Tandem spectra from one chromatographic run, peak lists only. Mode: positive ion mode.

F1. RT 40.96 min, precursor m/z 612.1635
453.093 3
422.881 3
357.070 18
356.068 7
355.070 100
299.062 95
297.082 7
285.011 16
281.733 4
281.052 71
267.003 4
250.833 4
225.043 25
223.064 52
221.084 6
207.027 3
149.047 4
120.136 3

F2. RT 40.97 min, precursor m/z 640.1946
622.489 13
621.507 7
595.759 11
594.985 100
593.652 10
583.479 12
582.318 5
577.496 9
559.521 4
541.574 4
429.114 4
373.062 17
371.172 10
355.158 37
299.075 21
297.036 78
283.275 4
281.082 86

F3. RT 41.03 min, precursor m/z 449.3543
433.174 10
431.332 35
404.279 10
403.345 6
393.078 33
313.256 41
309.194 100
308.196 93
307.190 22
291.094 85
290.083 62
289.038 26
169.085 8
149.106 7
143.145 13
142.110 87
141.101 96
100.103 14

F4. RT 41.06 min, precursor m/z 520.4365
512.092 7
505.191 20
504.299 20
503.448 67
502.354 66
485.491 8
475.309 100
461.356 10
460.355 12
457.308 36
447.420 14
430.404 12
415.340 12
414.078 11
390.354 18
329.267 7
282.149 7
281.226 7

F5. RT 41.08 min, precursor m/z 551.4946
533.450 33
477.542 22
476.500 12
295.220 16
294.205 19
293.250 16
241.190 24
240.231 55
239.182 82
238.212 100
221.237 20
220.167 23
219.191 29
137.129 18
136.014 19
135.064 18
125.074 11
123.087 15

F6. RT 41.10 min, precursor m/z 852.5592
835.710 13
834.631 48
818.202 7
794.588 100
792.473 10
789.631 8
767.567 15
751.672 7
698.561 9
667.654 34
653.544 11
624.507 8
599.636 9
579.554 6
549.538 12
540.136 6
524.372 7
222.056 6

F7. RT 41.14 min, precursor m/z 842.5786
824.670 5
797.669 4
657.623 25
656.720 4
655.630 3
625.577 100
624.584 27
623.570 11
549.615 7
313.300 2

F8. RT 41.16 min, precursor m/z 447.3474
431.115 3
307.199 100
289.057 73
167.000 6
149.045 6
141.086 95
99.106 19
85.074 26

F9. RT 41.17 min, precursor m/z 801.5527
549.464 2
219.175 12
185.077 10
184.073 100
125.000 3

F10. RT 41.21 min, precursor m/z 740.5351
723.456 28
722.525 64
697.492 16
695.635 12
682.593 15
681.481 100
680.569 18
677.568 17
664.609 12
659.709 20
646.566 10
641.531 15
599.620 47
577.466 11
557.658 15
523.598 67
380.315 18
184.219 18

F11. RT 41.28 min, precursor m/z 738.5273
738.521 99
720.606 93
693.314 75
675.673 60
657.562 54
639.334 28
602.682 66
597.569 86
566.599 54
565.448 28
554.485 30
532.201 30
379.352 27
375.266 100
341.365 35
265.257 39
264.118 27
227.143 27

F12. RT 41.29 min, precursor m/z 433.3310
415.438 5
322.935 10
321.003 10
307.275 19
293.137 16
289.115 87
275.086 100
273.709 2
148.965 42
141.079 51
127.051 39
99.115 12
85.118 21

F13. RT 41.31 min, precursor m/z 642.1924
625.497 23
624.364 38
623.525 20
597.253 24
593.104 30
582.322 16
579.400 11
563.177 14
561.221 12
444.994 16
371.229 22
357.018 17
355.064 31
299.019 12
282.907 19
281.057 15
195.991 27
195.000 100

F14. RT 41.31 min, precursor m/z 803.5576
780.312 3
705.220 3
664.298 2
472.483 3
426.785 2
417.482 3
342.423 3
322.126 3
294.021 2
260.896 2
220.178 25
219.174 22
204.821 2
185.078 13
184.073 100
165.157 3
125.000 9

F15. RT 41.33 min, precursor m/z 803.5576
786.543 64
785.857 30
784.968 8
743.552 4
730.507 16
729.606 7
674.388 3
618.487 8
617.402 6
562.259 5
561.544 2
505.333 4
221.066 21
220.063 78
219.069 100
204.115 6
203.158 8
183.910 4

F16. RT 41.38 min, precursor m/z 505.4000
487.517 95
469.303 10
460.403 100
445.528 32
442.344 15
431.232 17
430.408 12
424.415 11
417.111 16
386.256 10
375.286 17
355.263 33
349.374 36
347.318 13
311.271 12
283.154 59
201.164 9
182.118 9

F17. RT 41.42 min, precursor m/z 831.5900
487.999 3
356.932 3
324.115 2
315.202 2
283.020 5
248.100 2
221.181 13
220.178 76
219.174 100
184.073 23

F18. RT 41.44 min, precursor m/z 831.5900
813.662 15
812.928 8
787.725 3
786.524 7
775.436 4
772.593 5
743.689 3
733.677 4
729.412 3
646.588 23
645.550 4
560.551 5
355.128 4
221.125 19
220.101 82
219.081 100
204.046 6
203.146 8

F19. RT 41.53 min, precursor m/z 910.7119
892.604 45
874.482 14
873.494 16
852.493 13
847.711 15
829.778 15
823.578 27
791.574 20
765.589 28
652.806 15
651.584 20
650.580 100
649.625 54
648.572 43
628.633 17
625.521 13
623.718 13
283.064 35

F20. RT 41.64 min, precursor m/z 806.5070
806.508 100
588.341 17
370.174 25
241.157 5
219.175 5
184.073 9
152.007 7

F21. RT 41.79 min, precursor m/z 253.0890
235.917 6
235.158 100
217.137 14
210.984 80
209.054 3
207.166 14
197.158 5
196.050 3
195.024 58
193.909 3
192.993 12
169.030 5
167.103 3
153.056 3
151.133 4
141.109 3
139.053 3
123.004 3

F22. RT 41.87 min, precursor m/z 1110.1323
1093.039 84
1091.847 100
1049.391 56
1039.737 62
1032.889 47
1023.323 46
997.356 45
963.751 38
862.164 47
861.439 37
827.379 50
815.901 90
799.043 41
791.756 38
788.592 52
731.666 38
561.376 48
541.545 33

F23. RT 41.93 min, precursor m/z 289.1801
272.308 36
271.268 100
257.121 10
247.239 8
244.158 15
243.220 14
231.145 7
229.122 67
228.252 11
219.224 7
215.218 14
207.172 23
189.133 12
175.086 7
173.866 9
159.109 6
110.079 8
106.091 54

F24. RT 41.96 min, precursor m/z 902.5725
885.658 8
884.643 44
857.730 9
844.622 10
842.587 10
817.567 51
815.600 27
800.669 38
642.678 16
625.661 11
603.538 14
599.657 15
470.396 40
469.318 33
456.342 48
455.391 34
304.964 9
286.933 100

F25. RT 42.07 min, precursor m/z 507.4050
491.291 8
490.476 16
489.497 95
477.461 7
471.554 14
462.260 100
449.400 6
448.381 19
447.405 15
433.353 7
393.352 6
377.315 7
307.362 8
253.160 9
225.036 9
195.212 8
156.170 10
155.182 15

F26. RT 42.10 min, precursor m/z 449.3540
431.428 6
413.491 2
404.288 2
393.126 3
313.213 8
309.151 45
308.167 35
307.159 9
291.150 91
290.168 89
289.263 35
150.023 3
149.027 4
143.126 12
142.105 71
141.058 100
99.118 22
85.102 32

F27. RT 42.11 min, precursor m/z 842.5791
825.551 3
824.601 21
779.655 3
761.593 4
671.572 6
658.427 3
657.672 100
656.638 8
655.726 5
625.597 11
624.613 2
622.399 8
549.492 4
387.318 4

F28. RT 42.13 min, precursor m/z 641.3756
624.468 4
623.345 12
604.552 2
596.408 3
585.322 2
583.522 4
581.388 4
578.581 4
567.452 3
469.510 2
456.515 2
341.338 3
194.974 100

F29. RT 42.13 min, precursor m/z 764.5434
753.778 5
574.297 6
572.988 6
567.248 5
509.229 6
360.000 5
266.285 9
264.717 6
198.974 79
185.078 9
184.073 100
173.928 5
106.966 5

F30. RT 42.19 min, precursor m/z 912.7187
895.575 14
894.585 50
879.526 7
877.780 12
854.854 7
849.640 8
825.656 15
816.535 6
793.575 12
792.436 16
728.643 8
727.654 21
714.275 7
652.625 29
649.643 100
599.526 6
551.416 6
369.353 7

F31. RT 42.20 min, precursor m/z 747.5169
742.042 3
705.954 2
659.873 2
575.469 3
556.938 3
463.220 6
355.188 2
349.210 3
323.911 2
322.001 2
254.799 3
185.077 10
184.073 100
177.078 2

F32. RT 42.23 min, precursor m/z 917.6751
917.663 3
899.549 6
471.309 62
470.308 100
469.301 60

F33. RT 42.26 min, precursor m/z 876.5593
855.046 3
816.452 3
791.480 100
789.445 6
758.819 3
626.625 3
469.502 3
450.737 3
443.721 4
440.772 3
313.275 3
277.923 3
268.251 3
221.081 3
198.974 36
184.073 22

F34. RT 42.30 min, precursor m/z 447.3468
307.176 38
289.082 100
148.946 4
141.081 80
99.110 17
85.115 19

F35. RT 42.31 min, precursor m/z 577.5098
559.584 16
503.507 45
321.244 65
320.247 100
319.262 45
265.199 51
264.229 84
263.218 56
246.209 24
245.234 16
241.189 20
240.243 42
239.193 60
176.199 17
175.156 15
161.156 18
149.065 16
135.062 16

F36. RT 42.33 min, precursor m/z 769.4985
615.529 6
597.558 100
575.545 36
513.304 2
194.979 40

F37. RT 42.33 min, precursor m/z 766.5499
549.488 100
341.307 3
313.274 7
311.258 6
239.239 4
237.220 3
198.974 4
184.073 40
125.001 3
95.086 4

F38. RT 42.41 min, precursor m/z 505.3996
490.296 24
489.056 14
460.412 100
447.360 34
445.515 12
442.280 21
428.339 18
417.289 33
406.419 12
398.868 13
377.329 31
375.264 12
374.319 13
347.422 15
342.135 14
283.057 47
281.116 24
214.215 19

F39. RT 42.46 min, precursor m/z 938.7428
921.744 30
920.645 100
906.661 18
895.258 34
880.690 31
849.685 18
816.853 21
808.696 29
792.501 35
753.702 21
720.566 18
703.482 24
653.456 21
635.449 20
628.488 19
605.913 28
577.285 19
476.376 18

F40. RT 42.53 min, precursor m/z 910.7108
893.669 40
892.912 55
881.493 26
866.645 41
847.613 40
791.525 100
766.126 24
716.710 34
650.525 35
649.814 54
648.546 31
640.715 18
628.175 27
582.212 21
576.693 19
429.110 28
285.284 18
281.123 19

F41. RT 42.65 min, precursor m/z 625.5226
607.486 3
369.265 13
339.304 100
313.329 14
295.208 4
269.267 8
239.184 5
213.190 4
203.146 3
201.099 4
199.073 5
185.041 3
173.087 3
171.056 4
159.061 3
157.043 3
145.062 3
130.954 3

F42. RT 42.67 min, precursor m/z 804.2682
786.590 6
785.579 6
741.184 62
740.529 9
619.609 8
519.094 25
503.078 100
502.459 6
445.081 47
429.079 62
389.062 6
371.045 60
355.038 43
341.050 17
297.019 15
280.989 47
266.958 6
222.993 7

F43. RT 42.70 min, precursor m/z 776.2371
758.593 4
741.076 100
739.390 4
725.114 3
519.117 15
503.813 3
503.067 51
445.072 27
429.077 29
388.979 7
371.055 31
355.038 20
340.985 5
297.026 8
281.031 20
266.965 3
222.996 4
183.978 4

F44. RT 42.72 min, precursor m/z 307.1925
289.168 26
166.987 29
148.999 100
141.060 25

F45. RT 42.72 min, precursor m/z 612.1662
417.033 11
402.984 9
357.068 88
356.071 29
355.070 100
301.060 10
299.062 46
287.006 20
286.009 8
285.009 27
281.051 40
239.095 16
225.043 14
223.064 32
222.084 8
221.084 27
167.055 8
149.045 22

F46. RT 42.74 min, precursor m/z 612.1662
595.696 3
595.029 100
593.580 2
373.133 10
371.116 16
357.075 14
356.068 6
355.084 23
299.001 12
297.092 31
281.043 24

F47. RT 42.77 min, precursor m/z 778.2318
743.110 100
741.311 5
521.154 9
505.152 33
504.211 12
503.104 13
447.134 16
445.238 6
431.165 11
430.180 6
429.157 7
373.159 12
372.132 7
371.141 13
357.112 6
355.073 11
283.151 5
281.086 12

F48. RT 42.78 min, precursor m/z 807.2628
744.206 100
522.214 20
506.137 70
505.177 51
504.186 46
448.122 22
447.116 26
432.148 26
431.162 29
430.168 26
374.097 25
372.063 31
371.046 24
356.120 18
355.203 16
283.050 20
282.058 22
281.061 28

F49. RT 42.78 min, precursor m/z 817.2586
646.648 4
645.564 5
633.642 20
601.581 52
600.566 100
599.601 24
183.976 3

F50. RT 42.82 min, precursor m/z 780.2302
745.237 100
744.137 13
523.303 6
522.301 6
507.176 14
506.165 15
505.181 16
447.182 12
446.212 6
433.141 9
431.134 10
374.132 7
373.073 13
372.052 6
357.074 8
299.063 6
283.021 6
282.215 7

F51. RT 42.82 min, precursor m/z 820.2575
802.497 4
666.742 2
665.621 5
649.566 3
648.511 51
647.492 100
635.711 4
634.681 3
626.677 5
625.536 38
603.585 3
602.615 8
601.578 3
575.566 3
563.308 3
507.116 2
194.966 11
184.133 10

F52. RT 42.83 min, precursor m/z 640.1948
625.206 3
614.795 3
583.242 7
552.602 3
515.459 4
479.670 3
371.100 8
355.070 100
299.062 49
297.083 15
281.051 44
225.042 6
223.064 37
217.240 4
192.853 3
188.106 3
133.851 3
130.850 3

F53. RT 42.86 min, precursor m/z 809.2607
791.648 29
746.336 98
745.527 53
637.561 35
624.545 100
623.593 48
508.176 49
507.190 36
506.117 45
505.151 38
448.165 36
447.147 21
432.035 39
373.125 37
357.119 30
343.056 30
283.065 26
184.034 34

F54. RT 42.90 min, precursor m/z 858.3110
840.658 12
839.922 8
800.619 3
772.574 5
771.427 46
760.654 5
673.566 100
672.712 9
671.613 4
652.492 5
651.674 6
649.783 3
615.536 3
598.616 4
597.536 4
575.632 3
524.391 3
282.994 10

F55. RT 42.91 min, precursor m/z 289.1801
274.102 8
272.193 26
271.211 100
261.141 13
254.167 12
253.309 12
247.195 21
244.110 9
229.029 7
228.269 23
225.105 14
215.097 11
213.266 11
177.058 26
175.118 12
151.174 8
112.086 7
107.052 39

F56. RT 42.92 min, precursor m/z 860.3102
842.543 28
824.545 14
802.648 47
801.879 14
786.269 8
773.614 31
772.570 14
762.687 11
749.214 9
688.643 8
675.634 100
674.455 18
653.424 9
650.637 9
600.578 43
599.607 11
431.329 8
207.939 9

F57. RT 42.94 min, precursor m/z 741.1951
724.467 46
723.616 100
722.620 82
685.505 33
683.466 38
682.577 91
681.544 63
667.561 27
643.651 41
642.599 34
622.367 30
600.632 32
597.020 29
563.101 30
525.245 28
519.277 28
351.187 24
184.015 55

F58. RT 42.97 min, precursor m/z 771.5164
753.681 5
630.594 3
617.544 5
600.408 5
599.534 100
598.583 11
597.625 9
577.539 22
576.520 4
575.539 4
459.272 8
433.325 6
313.245 3
197.059 3
195.892 4
194.943 23

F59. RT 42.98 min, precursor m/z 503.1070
415.037 38
359.029 18
344.977 48
341.018 12
326.966 9
299.062 85
281.052 60
239.095 9
221.085 19
167.056 20
149.045 100
147.066 7

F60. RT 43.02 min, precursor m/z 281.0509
265.051 11
264.251 9
263.190 100
262.289 4
253.174 6
245.266 19
237.227 4
235.248 14
225.089 4
223.197 11
221.206 10
205.061 5
191.188 6
161.134 6
151.087 4
125.079 4
111.153 5
105.064 12

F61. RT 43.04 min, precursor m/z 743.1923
726.712 43
725.620 55
724.836 53
707.579 24
687.505 15
685.582 23
683.488 50
644.645 19
602.662 100
601.608 39
589.568 20
571.492 54
549.513 45
403.954 16
383.188 87
382.189 80
195.033 52
184.050 24

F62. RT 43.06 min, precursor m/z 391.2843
373.374 8
279.726 6
279.085 99
261.021 20
166.985 28
148.966 100
113.073 36

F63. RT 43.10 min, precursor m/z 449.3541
432.887 2
431.437 6
313.294 4
309.193 15
308.240 20
307.245 4
291.148 86
290.186 100
289.149 38
288.143 5
150.083 3
149.019 3
143.096 11
142.070 59
141.065 69
99.055 14
85.120 21

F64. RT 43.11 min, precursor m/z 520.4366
504.130 96
503.330 89
502.386 90
475.352 100
463.346 11
460.388 11
457.220 30
447.398 26
439.220 13
430.206 20
423.303 11
419.284 13
416.095 11
390.303 14
362.358 8
282.062 30
281.066 20
264.237 20

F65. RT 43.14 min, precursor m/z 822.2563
805.820 10
804.633 100
803.870 25
766.522 12
763.673 22
762.670 8
748.572 18
688.571 7
650.515 18
649.642 79
648.653 9
647.614 9
637.660 38
627.734 9
575.631 65
483.361 22
429.232 12
184.018 40

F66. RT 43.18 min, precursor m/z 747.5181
730.619 6
729.528 28
687.309 6
649.717 9
606.687 3
575.512 100
509.349 4
491.374 7
469.530 5
384.296 4
383.320 4
365.295 11
364.282 14
363.322 6
362.314 6
337.210 8
313.325 3
184.056 19

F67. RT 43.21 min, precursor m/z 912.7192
895.667 18
894.817 100
876.733 19
854.543 14
852.872 18
850.520 13
825.583 14
793.794 34
792.581 87
791.432 35
759.620 14
748.707 15
727.637 19
726.727 16
652.787 30
651.615 12
631.900 15
287.009 28

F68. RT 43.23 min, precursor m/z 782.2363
782.237 100
764.546 1
763.608 1
747.272 5
746.636 2
723.563 1
641.647 2
507.249 2
431.197 1
373.142 1
184.041 3

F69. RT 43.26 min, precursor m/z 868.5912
851.444 5
850.631 25
823.643 5
810.631 6
809.414 7
808.619 27
807.901 5
805.825 5
781.644 5
683.726 91
651.734 6
629.680 11
624.556 15
584.328 14
575.527 100
564.054 9
387.306 8
339.314 9

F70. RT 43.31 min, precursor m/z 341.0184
341.018 100
324.987 52
91.058 2

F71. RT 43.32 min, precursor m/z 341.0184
326.077 18
324.987 100
324.276 4
323.267 29
322.322 9
305.292 8
299.279 6
296.284 4
285.271 8
281.328 13
267.224 3
265.125 3
263.217 3
209.088 3
179.151 3
151.089 3
125.047 3
123.093 7

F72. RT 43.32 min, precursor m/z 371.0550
371.055 6
355.071 12
353.044 4
329.008 11
310.998 10
285.010 10
268.950 8
195.036 100
192.898 2
159.015 3
116.968 15

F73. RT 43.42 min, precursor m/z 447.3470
307.151 17
289.734 3
289.076 100
287.937 4
148.951 4
141.022 63
99.085 14
85.096 15

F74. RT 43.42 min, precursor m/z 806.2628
743.049 100
521.143 20
505.127 98
504.189 39
503.185 26
447.166 26
446.176 22
445.086 32
431.142 30
430.191 17
429.109 29
373.152 48
372.104 18
371.114 45
357.026 22
355.144 23
283.033 21
281.044 31

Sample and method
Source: Mus musculus
Mass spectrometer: LTQ Orbitrap Velos Pro
This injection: material: lung; method: lipidomics LC-MS/MS positive mode, LTQ Orbitrap Velos Pro; time: 2 days
Study: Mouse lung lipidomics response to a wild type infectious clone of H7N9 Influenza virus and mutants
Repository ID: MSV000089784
